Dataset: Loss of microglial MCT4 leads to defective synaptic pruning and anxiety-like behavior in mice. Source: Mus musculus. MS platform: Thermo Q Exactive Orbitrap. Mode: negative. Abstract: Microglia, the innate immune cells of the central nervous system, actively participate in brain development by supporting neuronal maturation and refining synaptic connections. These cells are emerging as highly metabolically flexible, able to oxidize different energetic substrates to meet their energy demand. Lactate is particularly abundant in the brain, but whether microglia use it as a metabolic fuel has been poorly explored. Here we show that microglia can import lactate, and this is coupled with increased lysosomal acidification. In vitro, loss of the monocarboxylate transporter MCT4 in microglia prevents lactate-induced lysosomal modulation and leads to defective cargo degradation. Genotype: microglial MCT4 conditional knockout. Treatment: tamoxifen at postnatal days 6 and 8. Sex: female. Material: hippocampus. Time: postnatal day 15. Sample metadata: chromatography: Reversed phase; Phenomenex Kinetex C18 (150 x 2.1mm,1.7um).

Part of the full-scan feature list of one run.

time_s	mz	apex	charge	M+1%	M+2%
3	95.979	7.5e4	-	-	-
3	113.034	7.1e4	-	-	-
3	171.066	3.8e3	-	-	-
3	214.939	3.1e3	-	-	-
4	213.934	3.1e3	-	-	-
4	136.961	2.6e3	-	-	-
5	121.998	2.4e3	-	-	-
7	116.971	3.4e3	-	-	-
8	194.981	3.1e3	-	-	-
8	130.058	2.8e3	-	-	-
9	146.922	2.5e3	-	-	-
9	158.056	2.4e3	-	-	-
10	137.023	3.9e3	-	-	-
10	118.031	4.0e3	-	-	-
10	159.101	3.4e3	-	-	-
10	189.974	3.2e3	-	-	-
10	149.034	3.0e3	-	-	-
11	208.934	2.7e3	-	-	-
11	265.896	3.8e3	-	-	-
11	165.018	3.1e3	-	-	-
11	96.044	3.0e3	-	-	-
11	247.886	3.0e3	-	-	-
12	154.050	2.6e3	-	-	-
12	84.989	9.2e4	-	-	-
12	116.923	7.3e3	-	-	-
12	116.923	6.5e3	-	-	-
12	196.935	3.7e3	-	-	-
12	113.988	3.6e3	-	-	-
12	303.961	3.4e3	-	-	-
12	200.985	3.3e3	-	-	-
12	96.027	3.2e3	-	-	-
12	137.054	3.2e3	-	-	-
12	159.040	3.0e3	-	-	-
12	169.122	2.9e3	-	-	-
13	115.002	4.4e3	-	-	-
13	311.013	4.4e3	-	-	-
13	227.041	4.2e3	-	-	-
13	83.049	3.2e3	-	-	-
13	274.883	4.1e3	-	-	-
13	307.907	3.9e3	-	-	-
13	184.097	3.0e3	-	-	-
13	244.907	2.7e3	-	-	-
14	176.933	3.8e3	-	-	-
14	218.963	3.5e3	-	-	-
14	299.098	3.5e3	-	-	-
14	144.073	2.8e3	-	-	-
14	241.217	2.7e3	-	-	-
14	157.068	2.5e3	-	-	-
14	95.979	7.3e4	-	-	-
14	279.906	2.6e3	-	-	-
15	116.923	6.1e3	-	-	-
15	102.932	3.4e3	-	-	-
15	159.066	3.3e3	-	-	-
15	102.955	3.2e3	-	-	-
15	238.912	3.0e3	-	-	-
15	167.070	2.7e3	-	-	-
15	186.899	2.6e3	-	-	-
15	115.002	4.4e3	-	-	-
15	146.922	2.9e3	-	-	-
15	112.986	2.4e3	-	-	-
16	136.039	4.0e3	-	-	-
16	142.982	3.8e3	-	-	-
16	162.954	3.3e3	-	-	-
16	171.066	3.2e3	-	-	-
16	153.054	2.9e3	-	-	-
16	100.932	2.8e3	-	-	-
17	154.050	2.8e3	-	-	-
17	178.944	4.6e3	-	-	-
17	147.066	3.8e3	-	-	-
17	347.039	3.4e3	-	-	-
17	123.038	3.2e3	-	-	-
17	140.070	3.1e3	-	-	-
18	208.903	3.6e3	-	-	-
18	172.141	3.1e3	-	-	-
18	183.076	3.1e3	-	-	-
18	302.963	2.8e3	-	-	-
18	339.927	2.6e3	-	-	-
18	214.939	2.6e3	-	-	-
18	151.039	2.5e3	-	-	-
18	125.071	3.3e3	-	-	-
18	161.045	3.3e3	-	-	-
18	134.895	3.2e3	-	-	-
18	183.102	3.1e3	-	-	-
18	83.049	3.0e3	-	-	-
18	213.149	2.7e3	-	-	-
18	186.876	2.7e3	-	-	-
19	169.122	3.3e3	-	-	-
19	167.045	3.0e3	-	-	-
19	149.034	2.6e3	-	-	-
19	116.923	6.6e3	-	-	-
20	115.001	3.2e3	-	-	-
21	138.018	3.9e3	-	-	-
21	106.917	4.3e3	-	-	-
21	92.973	3.2e3	-	-	-
21	83.032	2.4e3	-	-	-
22	95.979	6.1e4	-	-	-
22	197.903	9.9e3	-	-	-
22	142.024	2.9e3	-	-	-
22	159.938	2.4e3	-	-	-
22	83.026	4.1e3	-	-	-
